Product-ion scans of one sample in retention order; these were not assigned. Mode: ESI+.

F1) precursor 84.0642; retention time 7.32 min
56.050;100
76.007;4
81.962;5

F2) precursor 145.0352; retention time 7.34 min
54.043;1
62.930;44
78.998;3
80.940;1
84.960;3
88.056;2
97.008;8
103.956;14
114.997;1
121.966;100
122.019;62
130.126;1
131.962;2
145.035;16

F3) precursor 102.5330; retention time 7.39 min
56.965;100
61.008;2
70.013;9
79.018;43
88.024;19

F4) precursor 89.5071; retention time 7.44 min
59.510;4
61.029;22
64.730;4
71.548;8
72.081;100
73.148;4

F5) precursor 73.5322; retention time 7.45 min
56.050;100
57.034;22
71.967;12

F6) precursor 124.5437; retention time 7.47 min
83.061;100
84.045;13
84.056;21
107.061;24

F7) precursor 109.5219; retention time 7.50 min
69.045;4
72.938;5
74.998;1
77.999;14
86.007;5
87.004;100
90.948;3
93.045;2
96.010;12
98.014;4

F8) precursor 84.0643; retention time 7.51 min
56.050;100

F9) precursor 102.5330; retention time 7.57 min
56.965;100
70.013;8
79.018;51
88.023;21

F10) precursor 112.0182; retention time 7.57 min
56.965;7
61.040;3
68.008;3
70.066;3
77.013;16
79.997;5
84.081;3
88.005;7
89.002;100
95.024;6
97.010;5
98.008;59
107.013;4
112.018;23

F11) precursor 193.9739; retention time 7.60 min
58.066;28
107.049;21
120.081;1
135.044;100
152.947;1
170.958;2
176.070;2

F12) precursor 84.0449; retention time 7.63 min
56.050;22
84.045;100

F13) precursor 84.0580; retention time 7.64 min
56.050;63
84.056;100

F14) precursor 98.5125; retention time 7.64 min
56.050;4
56.965;100
57.045;22
70.066;17

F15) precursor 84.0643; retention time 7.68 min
56.007;4
56.050;100
62.056;4

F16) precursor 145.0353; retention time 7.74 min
62.930;48
80.940;1
84.960;2
103.956;9
121.966;100
122.019;18
126.089;1
145.035;5

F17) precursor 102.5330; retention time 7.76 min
56.965;100
65.991;2
70.013;13
79.018;44
83.079;2
88.024;18

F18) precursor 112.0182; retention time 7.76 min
56.050;2
56.965;4
68.008;3
70.066;3
77.013;11
84.056;3
84.081;4
89.002;100
95.025;4
97.010;3
98.008;54
100.012;4
101.012;9
112.018;21

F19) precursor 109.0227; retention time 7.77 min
67.055;17
68.050;4
74.998;8
77.001;7
86.007;100
89.008;7
95.012;7
98.014;42
109.022;8

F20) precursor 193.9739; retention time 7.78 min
58.066;25
107.049;17
135.044;100
152.947;1
170.958;1
176.070;2
193.974;1

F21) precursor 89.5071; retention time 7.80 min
61.029;11
70.066;8
72.045;8
72.081;100

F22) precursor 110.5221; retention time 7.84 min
56.966;3
57.936;1
69.045;9
70.066;3
72.938;5
77.999;12
83.061;3
87.004;100
88.005;54
90.948;5
96.010;15
97.010;30
99.014;9
108.959;2

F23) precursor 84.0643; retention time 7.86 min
56.050;100
67.055;4

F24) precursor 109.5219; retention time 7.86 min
69.045;5
71.941;1
72.938;5
74.998;2
77.999;11
86.007;6
87.004;100
90.948;4
93.045;1
96.010;13
98.014;7
99.014;1

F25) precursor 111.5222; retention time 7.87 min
68.919;4
70.066;6
71.933;6
78.999;7
88.005;100
89.002;40
97.010;39
98.007;31
100.014;5

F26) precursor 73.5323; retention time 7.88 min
54.669;12
56.050;100
57.034;30

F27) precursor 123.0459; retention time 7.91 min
56.965;92
71.039;100
79.018;95
80.050;28
95.050;94

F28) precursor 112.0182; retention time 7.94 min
51.079;2
56.966;4
59.931;3
77.013;2
79.997;2
88.005;7
89.002;100
95.024;2
97.010;3
98.008;66
100.012;3
101.011;9
112.018;33

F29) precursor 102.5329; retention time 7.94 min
56.965;100
65.994;2
70.013;15
71.935;3
79.018;39
88.024;11

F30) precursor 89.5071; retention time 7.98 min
61.029;14
72.045;7
72.081;100

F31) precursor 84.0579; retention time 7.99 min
56.050;57
84.056;100

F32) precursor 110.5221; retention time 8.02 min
60.045;3
69.045;9
70.059;5
70.066;5
72.937;7
77.999;13
78.999;4
87.004;100
88.005;67
90.948;4
93.045;4
96.010;12
97.010;43
99.014;8

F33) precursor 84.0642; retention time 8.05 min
56.050;100

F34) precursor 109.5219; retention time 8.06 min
69.045;6
71.941;2
72.937;4
74.998;3
77.999;13
86.007;4
87.004;100
90.948;3
93.045;2
96.010;12
98.014;10

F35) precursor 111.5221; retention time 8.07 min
56.966;4
57.935;5
69.045;4
70.066;9
73.047;4
88.005;100
89.002;49
94.979;3
97.010;57
98.007;21
100.012;4

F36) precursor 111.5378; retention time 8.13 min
57.935;4
77.013;5
80.959;4
88.005;100
89.002;73
97.010;65
98.008;38
100.897;4

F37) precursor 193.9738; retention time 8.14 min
58.066;29
59.074;1
107.049;23
135.044;100
149.060;1
176.071;4

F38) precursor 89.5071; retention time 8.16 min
61.029;5
72.045;12
72.081;100

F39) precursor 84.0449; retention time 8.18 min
56.050;22
84.045;100

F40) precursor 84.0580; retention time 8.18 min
56.050;53
84.056;100

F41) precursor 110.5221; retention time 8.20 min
57.935;2
69.045;11
70.066;4
72.938;6
77.999;10
78.999;6
87.004;79
88.005;100
90.948;5
93.045;4
96.010;8
97.010;56
99.014;8
106.015;2

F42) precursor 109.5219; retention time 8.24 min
68.050;3
68.994;2
69.045;10
71.941;1
72.938;5
74.998;4
77.999;13
86.007;5
87.004;100
89.009;3
90.948;2
93.045;4
96.010;11
98.014;13

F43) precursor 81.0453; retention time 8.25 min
54.035;83
70.085;6
79.055;34
81.045;100

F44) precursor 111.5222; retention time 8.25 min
50.897;2
57.936;2
68.881;2
70.066;4
79.997;3
88.005;100
89.002;40
97.010;71
98.008;27
106.015;2
109.020;3

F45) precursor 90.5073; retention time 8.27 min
56.984;4
70.066;10
72.081;100

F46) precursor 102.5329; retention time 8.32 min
56.965;100
59.061;2
60.045;3
70.013;11
79.018;43
88.024;20

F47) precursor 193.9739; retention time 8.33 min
58.066;28
107.049;19
135.044;100
149.060;1
176.070;4

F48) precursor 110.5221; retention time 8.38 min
69.045;12
70.041;3
70.066;4
72.938;4
77.999;7
79.000;4
83.061;3
87.004;58
88.005;100
93.045;3
96.010;7
97.010;68
99.014;5
106.015;4

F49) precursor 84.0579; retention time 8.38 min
56.050;59
57.054;3
65.097;3
71.075;7
84.056;100

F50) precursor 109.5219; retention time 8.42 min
67.055;1
68.050;4
69.045;15
71.941;1
72.938;4
74.998;5
77.999;15
86.007;3
87.004;100
89.009;3
90.948;4
93.045;5
96.010;10
98.014;19

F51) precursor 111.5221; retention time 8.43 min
57.936;1
70.030;1
70.066;6
78.999;4
79.997;2
88.005;100
89.002;40
97.010;56
98.008;24
100.012;4
100.957;1
106.015;4
107.013;1
109.019;1

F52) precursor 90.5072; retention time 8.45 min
55.034;4
65.039;5
72.081;100
74.099;4

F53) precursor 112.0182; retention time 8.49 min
59.931;2
70.066;2
78.999;1
79.997;4
88.005;8
89.002;100
95.024;1
97.010;2
98.008;63
100.014;5
100.957;2
101.011;2
107.013;1
112.018;32

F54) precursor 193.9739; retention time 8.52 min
58.066;26
66.099;1
107.049;19
120.081;1
135.044;100
143.054;1
149.059;2
152.947;1
176.070;2

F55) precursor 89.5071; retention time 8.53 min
61.029;24
72.045;14
72.081;100

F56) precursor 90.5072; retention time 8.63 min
72.081;100
79.966;4
81.086;7

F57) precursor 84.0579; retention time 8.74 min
56.050;46
57.054;14
67.055;3
69.058;3
84.056;100

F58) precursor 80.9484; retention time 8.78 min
54.035;100
79.055;11
80.948;38

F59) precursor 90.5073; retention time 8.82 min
52.050;4
72.081;100

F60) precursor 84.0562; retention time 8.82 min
52.898;2
56.050;46
57.054;14
84.056;100

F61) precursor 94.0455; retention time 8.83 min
71.030;100
80.035;21
94.046;27

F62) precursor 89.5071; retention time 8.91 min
61.029;12
72.045;13
72.081;100

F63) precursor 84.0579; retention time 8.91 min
56.050;52
57.053;29
84.056;100

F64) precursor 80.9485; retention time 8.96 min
54.035;100
79.055;5
80.948;16

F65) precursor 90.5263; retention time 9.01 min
72.081;100
82.944;6

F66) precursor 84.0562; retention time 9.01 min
56.050;47
57.054;37
67.055;3
73.045;2
84.056;100

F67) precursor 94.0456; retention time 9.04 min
52.062;12
71.030;100
73.897;13
80.035;25

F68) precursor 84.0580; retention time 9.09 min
56.050;53
57.054;35
84.056;100

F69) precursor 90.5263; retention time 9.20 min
70.066;5
72.081;100
73.085;7
76.020;5

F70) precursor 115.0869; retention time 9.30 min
56.050;45
59.037;51
59.061;6
69.070;5
70.066;15
70.074;7
72.081;30
73.077;100
74.060;7
82.053;16
97.065;4
97.076;20
107.060;5
115.087;31

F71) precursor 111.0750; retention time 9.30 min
57.935;3
68.050;3
69.045;2
70.029;2
70.040;2
70.066;19
78.999;5
83.061;2
88.005;100
97.010;57
98.962;2
100.015;4
106.015;3
111.075;10

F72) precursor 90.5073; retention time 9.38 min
55.055;4
70.066;7
72.045;15
72.081;100

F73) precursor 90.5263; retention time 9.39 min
70.066;7
72.045;10
72.081;100

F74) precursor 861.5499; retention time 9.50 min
83.050;22
107.049;72
147.080;13
149.060;19
159.080;6
163.112;100
219.174;10
415.174;34
471.237;27
527.299;25
563.225;12
581.238;8
619.288;7
861.546;7

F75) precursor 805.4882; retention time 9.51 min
83.050;25
107.049;70
147.080;16
149.060;20
159.080;5
163.112;100
205.123;4
219.174;6
415.174;34
471.237;25
527.300;23
563.227;10
619.288;5
675.352;3

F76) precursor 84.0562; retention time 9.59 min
56.050;53
57.054;100
67.030;2
67.055;2
84.056;49

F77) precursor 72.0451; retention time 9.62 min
53.039;4
54.035;4
55.019;8
55.055;100
56.050;7
57.058;33
72.045;51

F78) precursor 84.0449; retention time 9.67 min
56.050;54
57.054;100
67.030;2
84.045;68

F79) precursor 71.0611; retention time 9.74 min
54.035;35
56.050;3
62.950;2
71.061;100

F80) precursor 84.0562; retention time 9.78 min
56.050;53
57.054;100
67.030;2
67.055;3
84.056;55

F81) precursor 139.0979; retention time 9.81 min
56.050;22
57.045;12
81.045;7
94.065;6
95.061;6
96.056;7
96.081;11
97.064;14
97.076;32
98.072;19
112.087;13
121.040;18
122.071;42
139.098;100

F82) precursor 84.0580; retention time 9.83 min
56.050;53
57.054;100
67.030;2
67.055;2
84.056;56

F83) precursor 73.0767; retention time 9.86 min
55.055;2
56.050;66
56.058;12
58.061;1
71.245;2
73.077;100

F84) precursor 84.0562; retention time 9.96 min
56.050;56
57.054;100
67.030;3
67.055;3
69.058;1
84.056;56

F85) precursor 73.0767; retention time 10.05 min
56.050;64
73.077;100

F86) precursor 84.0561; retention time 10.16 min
55.055;1
56.050;60
57.054;100
67.030;4
67.055;4
84.056;67

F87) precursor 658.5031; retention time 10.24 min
68.074;1
73.048;1
227.094;1
297.207;1
304.114;1
317.196;1
322.125;4
411.907;1
416.240;1
434.251;12
546.377;12
658.501;100

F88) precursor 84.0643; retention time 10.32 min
56.050;53
57.054;100
67.030;5
67.055;5
84.064;74

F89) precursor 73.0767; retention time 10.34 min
55.055;1
56.050;57
58.061;2
73.077;100

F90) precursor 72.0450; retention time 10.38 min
53.039;3
54.035;4
55.019;14
55.055;100
56.050;8
57.058;43
70.066;6
72.045;42

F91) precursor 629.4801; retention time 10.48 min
57.071;37
170.036;15
174.031;6
184.052;5
226.099;13
250.062;63
263.128;4
306.125;60
362.187;51
418.250;89
474.313;100
530.374;65
586.354;5
586.437;97

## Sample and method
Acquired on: Q Exactive Plus
Extract: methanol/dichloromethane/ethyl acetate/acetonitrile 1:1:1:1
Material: backyard soil
Method: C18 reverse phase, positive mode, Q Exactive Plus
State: OK
Setting: city: McLoud
Title: Universtiy of Oklahoma USA soils 2019
